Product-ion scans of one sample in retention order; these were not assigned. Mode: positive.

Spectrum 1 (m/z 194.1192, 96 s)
• 81.0719 — 12
• 83.9410 — 8
• 84.9591 — 8
• 90.9060 — 10
• 107.0492 — 63
• 118.9397 — 7
• 134.9750 — 12
• 135.0440 — 100
• 137.0506 — 6
• 141.9661 — 7
• 170.9143 — 5
• 175.1271 — 9
• 178.9227 — 12
• 188.9204 — 8

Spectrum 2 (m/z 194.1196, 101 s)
• 90.9002 — 6
• 96.9440 — 8
• 105.0428 — 9
• 107.0478 — 45
• 116.9668 — 3
• 118.0390 — 8
• 135.0442 — 100
• 141.1353 — 6
• 147.9657 — 4
• 154.9400 — 5
• 173.0150 — 5
• 178.9164 — 3
• 187.0192 — 7
• 194.1197 — 22

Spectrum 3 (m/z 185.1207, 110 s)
• 82.0664 — 10
• 97.9685 — 100
• 113.9633 — 41
• 114.9491 — 6
• 129.9691 — 8
• 130.9650 — 6
• 132.9674 — 7
• 136.9552 — 18
• 138.9620 — 12
• 139.0027 — 7
• 141.9583 — 19
• 148.8547 — 7
• 152.0033 — 11
• 157.0762 — 10

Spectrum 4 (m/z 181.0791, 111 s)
• 79.0535 — 9
• 84.9613 — 8
• 89.9388 — 8
• 95.9725 — 22
• 97.9691 — 100
• 100.9511 — 12
• 111.9695 — 10
• 113.9629 — 32
• 115.9855 — 10
• 131.9728 — 24
• 138.9650 — 8
• 152.0324 — 13
• 162.0053 — 8
• 176.9793 — 13

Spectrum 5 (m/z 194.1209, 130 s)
• 90.9044 — 13
• 107.0486 — 74
• 116.0252 — 9
• 116.9980 — 16
• 123.0785 — 9
• 135.0437 — 100
• 135.1494 — 9
• 148.0777 — 9
• 151.9422 — 8
• 162.9039 — 17
• 168.9274 — 11
• 179.0838 — 9
• 186.9325 — 10
• 188.9294 — 9

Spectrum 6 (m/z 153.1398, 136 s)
• 83.0140 — 6
• 84.9595 — 6
• 96.9858 — 8
• 98.0592 — 6
• 99.0807 — 8
• 107.0475 — 6
• 109.1007 — 7
• 111.9691 — 5
• 118.9172 — 9
• 125.1062 — 12
• 153.1393 — 100

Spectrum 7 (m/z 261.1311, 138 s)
• 82.9458 — 10
• 84.0809 — 7
• 84.9590 — 13
• 85.0828 — 7
• 159.0807 — 12
• 170.9407 — 11
• 173.0593 — 8
• 193.0287 — 8
• 219.0777 — 9
• 222.9760 — 8
• 242.9441 — 9
• 245.0736 — 7
• 259.1163 — 11
• 261.1296 — 100

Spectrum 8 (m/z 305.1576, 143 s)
• 84.0805 — 29
• 86.0983 — 10
• 90.9032 — 8
• 168.9447 — 8
• 172.0552 — 9
• 176.9803 — 8
• 188.9104 — 8
• 203.9471 — 9
• 216.8725 — 7
• 234.9120 — 7
• 238.8854 — 6
• 254.1098 — 8
• 303.1346 — 7
• 305.1588 — 100

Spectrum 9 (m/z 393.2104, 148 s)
• 165.0373 — 8
• 179.0222 — 7
• 191.0828 — 7
• 196.9842 — 8
• 205.9574 — 6
• 228.9077 — 16
• 234.9156 — 8
• 252.9583 — 8
• 257.8539 — 13
• 279.9195 — 6
• 280.3464 — 6
• 280.9710 — 6
• 296.8645 — 10
• 393.2090 — 100

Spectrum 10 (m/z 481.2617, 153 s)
• 136.0722 — 8
• 143.1138 — 9
• 233.1285 — 9
• 237.8743 — 9
• 274.0130 — 14
• 314.9038 — 12
• 335.9248 — 7
• 343.9733 — 8
• 344.7944 — 7
• 366.8315 — 8
• 408.0242 — 15
• 413.0641 — 8
• 420.4787 — 11
• 481.2653 — 100

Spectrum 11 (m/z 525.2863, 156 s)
• 196.9725 — 9
• 226.9875 — 9
• 239.1230 — 8
• 258.9368 — 10
• 312.1294 — 7
• 315.1828 — 7
• 328.1131 — 7
• 354.8217 — 8
• 364.2766 — 7
• 412.9705 — 8
• 415.7090 — 7
• 432.8872 — 7
• 447.0627 — 7
• 525.2871 — 100

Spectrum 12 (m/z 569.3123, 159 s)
• 90.9759 — 8
• 158.9673 — 14
• 167.0396 — 12
• 214.9074 — 11
• 291.9943 — 10
• 300.9970 — 9
• 318.8907 — 11
• 321.0127 — 10
• 332.7899 — 8
• 356.8833 — 10
• 364.8973 — 13
• 378.8372 — 9
• 423.8936 — 9
• 569.3112 — 100

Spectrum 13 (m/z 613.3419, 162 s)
• 96.9225 — 14
• 164.9202 — 11
• 167.1544 — 11
• 170.8972 — 13
• 197.0946 — 14
• 210.1168 — 11
• 253.0382 — 15
• 318.8862 — 11
• 350.0311 — 19
• 367.9282 — 11
• 390.1703 — 11
• 445.2474 — 15
• 448.9959 — 13
• 613.3448 — 100

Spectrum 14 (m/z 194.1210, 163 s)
• 107.0483 — 31
• 107.9275 — 6
• 108.9945 — 6
• 113.0312 — 5
• 135.0442 — 100
• 136.0491 — 20
• 138.0559 — 7
• 140.0029 — 8
• 147.0396 — 6
• 147.0766 — 5
• 172.9775 — 6
• 178.0214 — 6
• 186.9325 — 7
• 194.1184 — 7

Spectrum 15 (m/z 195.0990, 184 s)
• 77.0403 — 11
• 81.0108 — 13
• 84.9592 — 13
• 107.0492 — 100
• 131.9545 — 12
• 135.0435 — 92
• 135.9580 — 12
• 136.0502 — 8
• 140.9535 — 9
• 151.0482 — 8
• 154.0744 — 9
• 157.9992 — 10
• 168.9279 — 9
• 182.9038 — 10

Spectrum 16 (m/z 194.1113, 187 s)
• 100.9375 — 5
• 107.0502 — 33
• 113.9642 — 6
• 132.9656 — 12
• 133.0210 — 11
• 135.0115 — 9
• 135.0437 — 100
• 135.8761 — 3
• 136.0477 — 19
• 136.9739 — 5
• 150.9175 — 3
• 154.0731 — 7
• 170.9263 — 8

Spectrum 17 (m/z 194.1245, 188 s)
• 77.0208 — 8
• 84.9618 — 11
• 85.9431 — 8
• 107.0488 — 100
• 108.0552 — 9
• 115.0032 — 7
• 132.9251 — 6
• 133.0293 — 7
• 133.0611 — 7
• 134.9397 — 6
• 135.0456 — 85
• 146.9156 — 7
• 151.9976 — 8
• 154.0713 — 10

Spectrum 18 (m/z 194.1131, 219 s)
• 78.9706 — 6
• 92.8964 — 9
• 107.0484 — 53
• 107.0761 — 8
• 108.0539 — 14
• 118.9249 — 7
• 119.9717 — 8
• 135.0444 — 100
• 136.0460 — 11
• 139.0526 — 7
• 150.9715 — 7
• 153.0668 — 9
• 176.8893 — 12
• 178.9774 — 6

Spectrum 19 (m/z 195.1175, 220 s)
• 76.0504 — 9
• 84.9607 — 10
• 105.0109 — 8
• 105.0465 — 8
• 107.0260 — 9
• 107.0497 — 57
• 108.0546 — 10
• 133.0365 — 8
• 134.0129 — 8
• 135.0433 — 100
• 136.9330 — 14
• 139.0513 — 11
• 151.0461 — 11
• 190.0404 — 11

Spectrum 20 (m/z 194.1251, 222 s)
• 78.0454 — 10
• 83.9301 — 8
• 84.9586 — 11
• 98.0592 — 11
• 104.0439 — 8
• 106.0782 — 9
• 107.0488 — 78
• 135.0433 — 100
• 136.0456 — 17
• 147.0289 — 8
• 150.9732 — 8
• 154.9423 — 8
• 155.9795 — 9
• 161.9123 — 8

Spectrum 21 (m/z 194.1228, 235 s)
• 82.9327 — 9
• 88.0029 — 13
• 98.9769 — 13
• 106.0890 — 18
• 107.0491 — 66
• 108.9859 — 11
• 124.9888 — 8
• 134.9597 — 9
• 135.0444 — 100
• 136.0482 — 23
• 142.0645 — 14
• 150.0508 — 13
• 181.9726 — 17
• 194.1201 — 12

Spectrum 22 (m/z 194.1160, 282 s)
• 77.0372 — 5
• 84.9572 — 13
• 85.0239 — 6
• 107.0492 — 50
• 108.0443 — 8
• 119.0094 — 3
• 135.0440 — 100
• 136.0496 — 13
• 143.9752 — 5
• 149.0628 — 8
• 167.0502 — 5
• 168.8604 — 4
• 194.1176 — 11

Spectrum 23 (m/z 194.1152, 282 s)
• 77.0386 — 5
• 105.0673 — 7
• 106.9771 — 6
• 107.0485 — 41
• 107.0873 — 5
• 108.0505 — 5
• 113.9430 — 5
• 117.9335 — 5
• 124.0873 — 4
• 135.0217 — 6
• 135.0432 — 100
• 147.0666 — 10
• 153.0290 — 5
• 170.9134 — 5

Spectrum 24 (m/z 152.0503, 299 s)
• 84.9580 — 100
• 95.0481 — 40
• 95.0837 — 44
• 96.0783 — 82
• 107.0683 — 29
• 110.0467 — 35
• 125.1082 — 54
• 128.0177 — 29
• 136.9327 — 55
• 137.0028 — 22

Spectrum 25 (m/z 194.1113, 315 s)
• 107.0487 — 73
• 107.0936 — 7
• 108.0551 — 16
• 109.0672 — 7
• 132.8880 — 9
• 135.0436 — 100
• 135.9081 — 6
• 136.0437 — 11
• 136.0891 — 9
• 136.9311 — 8
• 149.0465 — 8
• 160.9325 — 9
• 170.9570 — 10
• 194.1096 — 10

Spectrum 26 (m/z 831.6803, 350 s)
• 82.9428 — 9
• 128.9562 — 10
• 140.0747 — 9
• 158.9644 — 10
• 184.0718 — 100
• 226.9503 — 9
• 254.9005 — 9
• 264.2556 — 11
• 283.0117 — 15
• 442.8316 — 13
• 488.8484 — 11
• 764.7622 — 11
• 766.0309 — 8
• 825.8218 — 8

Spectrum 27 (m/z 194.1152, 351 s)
• 89.0592 — 6
• 90.9062 — 8
• 95.0487 — 7
• 100.0738 — 7
• 105.0670 — 7
• 107.0488 — 32
• 125.0707 — 10
• 132.9729 — 10
• 135.0430 — 100
• 141.9498 — 7
• 149.0566 — 6
• 154.0740 — 10
• 177.0744 — 8
• 194.1183 — 9

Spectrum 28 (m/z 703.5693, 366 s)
• 98.9862 — 14
• 104.1106 — 10
• 120.9856 — 13
• 128.9552 — 16
• 184.0730 — 100
• 185.0780 — 12
• 205.9683 — 9
• 226.8873 — 9
• 226.9571 — 8
• 264.2693 — 8
• 294.9399 — 9
• 303.1186 — 8
• 306.9173 — 10
• 386.8853 — 10

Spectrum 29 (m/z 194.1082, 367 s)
• 77.0398 — 8
• 95.0493 — 4
• 95.0809 — 6
• 107.0509 — 42
• 108.0498 — 8
• 109.0757 — 7
• 124.9587 — 8
• 135.0439 — 100
• 136.0490 — 5
• 150.0522 — 6

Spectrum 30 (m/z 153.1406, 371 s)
• 96.0826 — 9
• 107.9384 — 11
• 108.0590 — 10
• 153.1380 — 100

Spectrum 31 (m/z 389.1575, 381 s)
• 91.0521 — 33
• 211.0225 — 50
• 229.0346 — 61
• 230.0364 — 16
• 231.0419 — 11
• 247.0444 — 100
• 248.0526 — 21
• 269.0491 — 11
• 287.0518 — 36
• 288.0623 — 20
• 289.0334 — 10
• 305.0644 — 31
• 306.0747 — 11
• 323.0745 — 34

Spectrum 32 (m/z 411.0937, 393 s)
• 81.0707 — 7
• 121.0354 — 12
• 184.0716 — 17
• 184.8892 — 8
• 185.8902 — 7
• 187.1072 — 6
• 201.0640 — 7
• 223.0652 — 7
• 248.2453 — 11
• 264.2789 — 7
• 309.1516 — 11
• 311.1683 — 9
• 409.3228 — 7
• 411.0930 — 100

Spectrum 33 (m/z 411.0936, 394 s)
• 80.9502 — 5
• 97.0653 — 4
• 99.0339 — 7
• 133.1017 — 5
• 144.0792 — 6
• 184.0737 — 6
• 184.8960 — 4
• 227.1989 — 4
• 245.0767 — 6
• 335.1258 — 4
• 336.8400 — 7
• 349.2220 — 4
• 409.3615 — 4
• 411.0934 — 100

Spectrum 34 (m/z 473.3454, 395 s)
• 136.0079 — 3
• 158.9655 — 3
• 162.9081 — 4
• 184.8924 — 3
• 200.9525 — 16
• 240.9666 — 3
• 318.8478 — 3
• 471.3250 — 5
• 473.3454 — 100

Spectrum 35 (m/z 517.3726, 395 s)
• 112.0508 — 4
• 128.9533 — 8
• 173.0622 — 5
• 184.8882 — 4
• 200.9543 — 4
• 224.8926 — 7
• 232.1448 — 5
• 242.8532 — 4
• 275.1451 — 4
• 305.0851 — 5
• 381.2893 — 5
• 515.1757 — 5
• 515.3572 — 7
• 517.3671 — 100

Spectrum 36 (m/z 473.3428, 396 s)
• 167.9969 — 6
• 184.8896 — 15
• 192.1355 — 6
• 200.9544 — 41
• 285.8215 — 7
• 306.8493 — 7
• 339.1880 — 7
• 433.2691 — 5
• 473.3472 — 100

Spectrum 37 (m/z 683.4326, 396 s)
• 128.9493 — 8
• 140.0679 — 10
• 158.9685 — 10
• 215.1146 — 8
• 226.9528 — 11
• 236.9127 — 8
• 280.8979 — 8
• 310.9248 — 9
• 345.2537 — 9
• 412.9822 — 12
• 622.0526 — 9
• 680.5375 — 8
• 681.4348 — 14
• 683.4359 — 100

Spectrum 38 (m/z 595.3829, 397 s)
• 90.9792 — 8
• 128.9577 — 6
• 183.1084 — 6
• 187.0014 — 6
• 252.8734 — 12
• 262.1005 — 6
• 280.8871 — 6
• 287.1357 — 7
• 340.2197 — 6
• 346.7897 — 7
• 378.9954 — 7
• 409.1210 — 7
• 510.2844 — 11
• 595.3801 — 100

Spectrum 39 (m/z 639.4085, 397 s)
• 82.0755 — 11
• 91.9453 — 7
• 163.9839 — 9
• 184.0741 — 9
• 185.0779 — 8
• 185.8901 — 13
• 206.9105 — 8
• 227.9545 — 7
• 265.2716 — 8
• 281.9580 — 9
• 296.8648 — 9
• 375.2515 — 7
• 377.2592 — 9
• 639.4060 — 100

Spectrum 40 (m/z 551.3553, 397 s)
• 89.0599 — 7
• 106.0531 — 10
• 133.0892 — 9
• 144.9853 — 8
• 184.0743 — 9
• 298.3510 — 6
• 345.2331 — 7
• 359.1299 — 6
• 389.2521 — 7
• 445.2732 — 9
• 482.3176 — 6
• 519.8419 — 10
• 545.2468 — 6
• 551.3583 — 100

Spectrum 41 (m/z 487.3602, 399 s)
• 146.9806 — 5
• 158.9616 — 7
• 184.8962 — 5
• 189.0094 — 5
• 200.1994 — 6
• 228.2342 — 16
• 229.2365 — 6
• 255.2303 — 5
• 283.2636 — 6
• 351.1555 — 5
• 442.1886 — 4
• 485.3482 — 5
• 485.4740 — 10
• 487.3623 — 100

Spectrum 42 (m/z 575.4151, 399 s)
• 128.9527 — 10
• 200.9494 — 6
• 244.9946 — 6
• 262.2495 — 6
• 271.2041 — 8
• 304.9810 — 8
• 343.2080 — 6
• 346.7774 — 7
• 406.8624 — 6
• 437.1894 — 7
• 507.0124 — 7
• 515.1934 — 6
• 573.4090 — 10
• 575.4102 — 100

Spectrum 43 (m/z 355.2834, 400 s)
• 80.9469 — 6
• 88.0234 — 5
• 109.0944 — 6
• 111.1184 — 6
• 115.0266 — 7
• 119.0527 — 16
• 133.0661 — 7
• 153.0947 — 6
• 183.1185 — 8
• 184.0702 — 14
• 209.1046 — 7
• 264.2634 — 10
• 265.2551 — 6
• 355.2818 — 100

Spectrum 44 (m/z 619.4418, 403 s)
• 158.9615 — 4
• 264.2684 — 16
• 351.9595 — 4
• 393.9750 — 5
• 413.9755 — 6
• 414.7931 — 3
• 415.9756 — 5
• 475.9889 — 4
• 477.9915 — 5
• 540.0029 — 14
• 541.0090 — 4
• 558.0214 — 7
• 577.3217 — 3
• 619.4386 — 100

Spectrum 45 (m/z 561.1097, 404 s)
• 109.1023 — 21
• 158.9615 — 33
• 182.8994 — 19
• 209.0173 — 17
• 216.9264 — 25
• 226.9511 — 18
• 242.9401 — 15
• 425.2356 — 18
• 502.4392 — 15
• 558.1204 — 16
• 559.1205 — 16
• 559.3528 — 15
• 559.5237 — 41
• 561.1137 — 100

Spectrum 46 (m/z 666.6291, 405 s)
• 96.0845 — 7
• 156.9636 — 8
• 158.9657 — 7
• 200.9525 — 14
• 211.2018 — 7
• 226.9504 — 10
• 252.2710 — 31
• 264.2679 — 100
• 265.2721 — 24
• 630.6085 — 20
• 631.6306 — 6
• 663.4247 — 7
• 663.4661 — 18
• 664.4632 — 8

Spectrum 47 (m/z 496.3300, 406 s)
• 84.0638 — 11
• 90.9791 — 33
• 121.0599 — 9
• 158.9654 — 100
• 175.0596 — 8
• 212.2291 — 11
• 216.9465 — 7
• 216.9762 — 6
• 226.9510 — 66
• 253.1335 — 6
• 258.2989 — 7
• 291.9380 — 11
• 368.0807 — 6
• 496.3270 — 38

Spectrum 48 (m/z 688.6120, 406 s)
• 97.0290 — 12
• 158.9663 — 13
• 184.0729 — 36
• 184.8915 — 8
• 198.9900 — 8
• 226.9493 — 22
• 264.2666 — 11
• 415.2526 — 11
• 465.2161 — 12
• 619.4442 — 11
• 649.5663 — 7
• 685.3367 — 7
• 685.4274 — 7
• 688.6206 — 100

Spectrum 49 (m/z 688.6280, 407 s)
• 184.0698 — 19
• 217.0256 — 8
• 256.2150 — 9
• 352.7940 — 7
• 385.8350 — 7
• 442.8202 — 8
• 454.1518 — 10
• 506.2045 — 11
• 551.5193 — 9
• 619.4407 — 9
• 685.4358 — 8
• 686.3619 — 7
• 686.9192 — 10
• 688.6255 — 100

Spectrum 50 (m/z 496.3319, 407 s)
• 83.0577 — 8
• 90.9539 — 10
• 90.9753 — 40
• 158.9667 — 96
• 183.1022 — 8
• 184.8842 — 9
• 212.2339 — 9
• 224.8918 — 11
• 226.9518 — 100
• 294.9361 — 10
• 439.2224 — 9
• 493.3712 — 11
• 494.3212 — 9
• 496.3324 — 64

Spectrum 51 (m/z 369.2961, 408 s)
• 128.9536 — 8
• 158.9672 — 7
• 168.8948 — 6
• 184.0740 — 10
• 184.8870 — 28
• 185.8868 — 6
• 187.1910 — 5
• 200.9583 — 6
• 263.8529 — 5
• 265.2754 — 8
• 268.2686 — 6
• 271.1750 — 8
• 325.3254 — 5
• 369.2979 — 100

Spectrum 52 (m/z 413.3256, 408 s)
• 80.9494 — 5
• 139.0931 — 10
• 184.0705 — 4
• 250.1618 — 4
• 262.1373 — 7
• 325.1754 — 7
• 338.0777 — 10
• 353.1320 — 6
• 355.2289 — 12
• 411.2865 — 8
• 413.3260 — 100

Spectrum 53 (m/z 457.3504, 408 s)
• 95.0863 — 6
• 119.0838 — 3
• 136.0905 — 5
• 184.8879 — 10
• 185.8777 — 6
• 209.0751 — 4
• 252.8949 — 5
• 261.0633 — 6
• 315.1777 — 6
• 415.2743 — 5
• 439.2815 — 3
• 455.2411 — 5
• 457.3450 — 100

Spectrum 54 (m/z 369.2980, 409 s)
• 141.0690 — 8
• 167.0556 — 15
• 184.0748 — 9
• 184.8863 — 10
• 198.0685 — 11
• 265.2847 — 9
• 267.0006 — 11
• 267.9975 — 16
• 268.9843 — 8
• 281.0506 — 17
• 283.0287 — 10
• 285.0093 — 44
• 327.1160 — 11
• 369.2986 — 100

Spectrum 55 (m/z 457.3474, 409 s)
• 128.9516 — 5
• 139.0723 — 5
• 171.0063 — 6
• 184.8905 — 12
• 225.0408 — 6
• 252.8738 — 4
• 264.8592 — 4
• 330.1264 — 5
• 330.9970 — 4
• 331.2716 — 4
• 368.0875 — 5
• 415.3150 — 4
• 455.3339 — 10
• 457.3486 — 100

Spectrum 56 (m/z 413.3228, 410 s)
• 82.9444 — 6
• 125.0036 — 15
• 185.0777 — 11
• 209.0147 — 7
• 216.0602 — 10
• 218.0747 — 7
• 265.1585 — 7
• 269.7425 — 8
• 280.9431 — 8
• 337.1595 — 6
• 343.2111 — 6
• 355.1647 — 7
• 367.2050 — 10
• 413.3221 — 100

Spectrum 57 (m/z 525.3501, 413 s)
• 82.9435 — 6
• 184.8858 — 19
• 251.9020 — 10
• 252.8786 — 27
• 280.9165 — 6
• 283.2632 — 9
• 381.3045 — 6
• 442.9767 — 6
• 477.2072 — 7
• 479.2246 — 6
• 486.9599 — 7
• 495.7558 — 6
• 522.5997 — 7
• 525.3526 — 100

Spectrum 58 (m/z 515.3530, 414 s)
• 128.9554 — 31
• 174.0196 — 6
• 188.1503 — 5
• 231.1103 — 6
• 242.8445 — 6
• 256.2620 — 15
• 257.2619 — 7
• 273.1829 — 6
• 283.2635 — 22
• 311.2954 — 9
• 320.8542 — 8
• 512.5017 — 17
• 513.5046 — 7
• 515.3542 — 100

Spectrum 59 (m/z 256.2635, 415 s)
• 79.0570 — 6
• 88.0748 — 8
• 95.0878 — 5
• 97.0633 — 6
• 102.0884 — 12
• 144.1286 — 7
• 151.1113 — 5
• 158.1570 — 8
• 176.1202 — 4
• 186.2268 — 8
• 201.2037 — 5
• 215.1302 — 4
• 220.2136 — 5
• 256.2614 — 100

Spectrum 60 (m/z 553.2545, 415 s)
• 90.9761 — 14
• 216.9198 — 11
• 221.1249 — 6
• 239.2380 — 7
• 305.2403 — 6
• 311.2977 — 13
• 419.1777 — 12
• 467.3043 — 6
• 507.2625 — 6
• 508.5022 — 7
• 550.3934 — 7
• 550.6204 — 9
• 551.6227 — 7
• 553.2534 — 100

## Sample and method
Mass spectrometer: maXis
Run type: blank
Method: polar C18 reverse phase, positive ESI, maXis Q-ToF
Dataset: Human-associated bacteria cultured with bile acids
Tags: bacteria, cultures, bile acids, anaerobes, LC-MS/MS, metabolomics
Accession: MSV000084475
